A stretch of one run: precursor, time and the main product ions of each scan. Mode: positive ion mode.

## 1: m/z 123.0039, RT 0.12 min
tall, over 20%: [123.0036; 95.0089]
medium, 5 to 20%: [105.0005; 102.9679; 86.9548]
short, up to 5%: [104.9638; 102.9883; 95.0435; 94.9529; 90.9037; 86.9899; 78.9475; 72.9381]

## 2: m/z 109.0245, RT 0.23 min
tall, over 20%: [109.0239; 90.9779; 80.9918; 79.0116]
medium, 5 to 20%: [99.9532; 90.9006; 88.9693; 76.9981; 63.9279]
short, up to 5%: [95.0334; 95.0102; 91.0812; 91.0282; 81.0235; 79.0410; 62.9799]

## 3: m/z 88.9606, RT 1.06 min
tall, over 20%: [84.9598; 70.9811; 57.0703]
medium, 5 to 20%: [56.9417]

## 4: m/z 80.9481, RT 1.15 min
tall, over 20%: [80.9469]
medium, 5 to 20%: [66.2697]

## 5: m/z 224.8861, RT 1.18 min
tall, over 20%: [164.9299; 96.9189]
medium, 5 to 20%: [96.9390]
short, up to 5%: [96.9544]

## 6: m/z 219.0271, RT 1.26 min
tall, over 20%: [99.1007; 82.9452]
medium, 5 to 20%: [131.6778; 83.3271]

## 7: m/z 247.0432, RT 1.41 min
tall, over 20%: [247.0434]
medium, 5 to 20%: [187.0579; 104.1066; 82.9457]
short, up to 5%: [187.9587]

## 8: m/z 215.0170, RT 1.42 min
tall, over 20%: [215.0150; 124.5227; 102.0912]
short, up to 5%: [56.3487]

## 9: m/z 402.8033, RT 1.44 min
tall, over 20%: [402.8033; 366.8213; 364.8260]
medium, 5 to 20%: [383.8110]
short, up to 5%: [367.3246; 365.7012; 365.3905; 364.7797; 310.7580]

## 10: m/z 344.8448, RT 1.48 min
tall, over 20%: [344.8466; 306.8683]
medium, 5 to 20%: [326.8777; 326.8155; 308.8764; 284.8896; 112.8986]
short, up to 5%: [307.1010; 247.0445; 164.9238; 138.9050; 112.9298]

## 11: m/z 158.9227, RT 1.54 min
tall, over 20%: [158.9220; 61.0393]
medium, 5 to 20%: [97.9454; 69.0674; 62.9813]
short, up to 5%: [80.9806; 61.0641]

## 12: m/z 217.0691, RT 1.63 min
tall, over 20%: [217.0669; 166.9598; 157.0427; 80.9480]
medium, 5 to 20%: [180.8941; 96.9195]

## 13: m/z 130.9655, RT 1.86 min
tall, over 20%: [130.9654; 84.9597]
medium, 5 to 20%: [113.0103; 102.9424]
short, up to 5%: [98.9356; 85.0682; 85.0284]

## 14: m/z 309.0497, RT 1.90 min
tall, over 20%: [219.0171; 173.0119; 128.9860]
medium, 5 to 20%: [174.9908; 145.0182; 135.0041; 100.9921; 56.9635]
short, up to 5%: [225.0858; 218.9583; 218.9257; 210.9849; 201.0204; 164.9804; 146.9954; 146.9311; 97.0290; 80.9463]

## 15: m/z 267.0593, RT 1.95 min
tall, over 20%: [267.0602; 130.9820; 100.9895]
medium, 5 to 20%: [176.9895; 175.9946; 164.9241; 132.9938; 120.9634; 104.9913; 96.9229; 95.0097]

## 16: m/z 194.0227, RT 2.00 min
tall, over 20%: [194.0215; 135.0424]
medium, 5 to 20%: [135.0010; 127.9548; 92.9750; 80.9482]
short, up to 5%: [184.0675; 152.9737; 128.0156]

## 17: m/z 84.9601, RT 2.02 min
tall, over 20%: [84.9596; 56.9641; 56.9419]

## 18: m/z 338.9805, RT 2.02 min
tall, over 20%: [248.9478; 164.9331; 142.9478; 80.9484]
medium, 5 to 20%: [302.8803; 249.0007; 243.0116; 230.9338; 226.9624; 220.0170; 184.9563; 180.9585; 180.8997; 176.9252; 156.1340; 136.9324; 136.0043; 113.0351]

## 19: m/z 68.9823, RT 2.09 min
tall, over 20%: [68.9812]
short, up to 5%: [55.0796]

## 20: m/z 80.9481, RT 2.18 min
tall, over 20%: [80.9480]
short, up to 5%: [60.9888]

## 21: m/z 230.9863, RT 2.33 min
tall, over 20%: [194.8582; 126.9699; 124.9914; 118.9935; 56.9647]
medium, 5 to 20%: [198.9089; 194.9619; 159.9538; 150.8709; 140.9882; 136.9193; 133.9734; 122.9750; 106.9792; 98.9766; 96.9948; 80.9995; 72.0455]

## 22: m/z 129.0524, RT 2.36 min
tall, over 20%: [87.0096; 79.0108; 68.9981]
medium, 5 to 20%: [129.0514; 85.0333; 83.0103; 56.9648]
short, up to 5%: [87.0495; 69.0380]

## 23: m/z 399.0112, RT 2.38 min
tall, over 20%: [361.0245; 293.0201; 267.0067; 206.9829; 186.9924; 168.9837; 124.9920]
medium, 5 to 20%: [381.0263; 342.9022; 319.0037; 280.9577; 251.0098; 250.0117; 169.0387; 154.9714; 140.9861; 126.9722; 98.9729]

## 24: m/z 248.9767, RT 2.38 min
tall, over 20%: [85.0283; 80.9479]
medium, 5 to 20%: [150.9701; 124.9918; 106.9786; 86.0331; 61.0837]
short, up to 5%: [231.0117; 212.9966; 189.8836; 186.9918; 169.0365; 144.1020; 141.0388; 126.0062; 104.0395; 103.0395; 98.9754]

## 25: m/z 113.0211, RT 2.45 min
tall, over 20%: [94.9894; 85.0465; 84.9586; 79.9501; 76.9973; 76.9271; 64.9944]
medium, 5 to 20%: [85.0650; 79.9985; 79.9825]

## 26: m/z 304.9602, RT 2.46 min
tall, over 20%: [136.9311; 126.0931; 80.9472]
medium, 5 to 20%: [269.1444; 268.9852; 268.8886; 261.9521; 251.9463; 236.8502; 214.9757; 197.0290; 163.0211; 161.0373; 156.9715; 142.9489; 137.0084]
short, up to 5%: [240.9675; 153.0376]

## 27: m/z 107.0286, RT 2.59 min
tall, over 20%: [107.0288; 88.9526; 74.9323]
medium, 5 to 20%: [88.9883]
short, up to 5%: [100.9685; 89.0427; 89.0168; 78.9947; 74.9642; 60.9865]

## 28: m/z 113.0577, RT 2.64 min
tall, over 20%: [95.0055; 76.9639; 70.0265; 67.0559]
medium, 5 to 20%: [94.0552; 80.9927; 69.0121]
short, up to 5%: [67.0917]

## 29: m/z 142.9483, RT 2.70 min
tall, over 20%: [124.9361; 99.0011; 82.9980; 82.9449; 76.9255; 74.9282; 54.0457]
medium, 5 to 20%: [125.0238; 83.0292]
short, up to 5%: [76.9723; 76.9571]

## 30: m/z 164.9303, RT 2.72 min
tall, over 20%: [164.9316; 146.9605; 134.9409; 117.0116; 102.9713; 100.9340; 62.9827; 56.9634]
medium, 5 to 20%: [146.9356; 136.9303; 134.9700; 116.9931; 104.9921; 86.9542; 75.0000; 74.9326; 60.9563; 56.9417]

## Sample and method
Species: Mus musculus
Instrument: 6545 Q-TOF LC/MS
Treatment: LPS-induced ARDS, no EV
Health: ARDS model
Material: bronchoalveolar lavage fluid
Extract: chloroform-methanol-water (1:3:1)
Latitude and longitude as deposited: 40.00 N, 83.02 W
Study: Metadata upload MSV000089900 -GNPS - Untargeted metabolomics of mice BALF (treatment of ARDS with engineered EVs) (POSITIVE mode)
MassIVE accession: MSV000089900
